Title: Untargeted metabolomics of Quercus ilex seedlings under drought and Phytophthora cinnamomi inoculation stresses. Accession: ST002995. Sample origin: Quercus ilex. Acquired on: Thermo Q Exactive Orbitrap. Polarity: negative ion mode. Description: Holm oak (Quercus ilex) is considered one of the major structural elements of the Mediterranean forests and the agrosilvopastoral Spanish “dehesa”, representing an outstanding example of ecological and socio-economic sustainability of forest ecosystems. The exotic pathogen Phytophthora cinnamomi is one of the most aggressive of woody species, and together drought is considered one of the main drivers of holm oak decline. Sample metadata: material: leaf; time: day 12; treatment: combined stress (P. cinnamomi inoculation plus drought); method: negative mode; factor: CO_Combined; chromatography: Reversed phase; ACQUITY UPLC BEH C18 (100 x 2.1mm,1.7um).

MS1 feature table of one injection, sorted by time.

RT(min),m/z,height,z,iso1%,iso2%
0.47,523.1428,2.1e6,-,-,-
0.47,323.9023,2.1e6,-,-,-
0.47,307.0611,1.8e6,-,-,-
0.47,266.0880,1.4e6,-,-,-
0.47,287.9258,1.4e6,-,-,-
0.47,283.0668,1.3e6,-,-,-
0.47,162.0409,1.3e6,-,-,-
0.47,458.1518,1.3e6,-,-,-
0.47,246.0647,9.0e5,-,-,-
0.47,167.9973,8.6e5,-,-,-
0.48,336.0982,6.1e6,-,-,-
0.48,245.0339,6.0e6,-,-,-
0.48,128.0352,5.7e6,-,-,-
0.48,253.0564,5.7e6,-,-,-
0.48,285.0186,5.2e6,-,-,-
0.48,259.0220,5.1e6,-,-,-
0.48,337.0541,4.6e6,-,-,-
0.48,102.0559,4.6e6,-,-,-
0.48,217.0186,3.9e6,-,-,-
0.48,359.1193,3.8e6,-,-,-
0.48,351.1100,3.5e6,-,-,-
0.48,294.0831,3.4e6,-,-,-
0.48,262.9862,3.3e6,-,-,-
0.48,243.0275,3.1e6,-,-,-
0.48,326.1089,2.9e6,-,-,-
0.48,368.0882,2.8e6,-,-,-
0.48,325.8995,2.0e6,-,-,-
0.48,244.0226,1.9e6,-,-,-
0.48,247.0589,1.9e6,-,-,-
0.48,258.0283,1.3e6,-,-,-
0.48,216.5291,9.9e5,-,-,-
0.48,189.0519,8.4e5,-,-,-
0.48,419.0496,8.3e5,-,-,-
0.48,343.8912,7.8e5,-,-,-
0.48,307.0433,7.0e6,-,-,-
0.48,381.0843,6.8e6,-,-,-
0.48,382.1036,6.0e6,-,-,-
0.48,383.0635,4.6e6,-,-,-
0.48,472.1669,4.4e6,-,-,-
0.48,258.9819,3.6e6,-,-,-
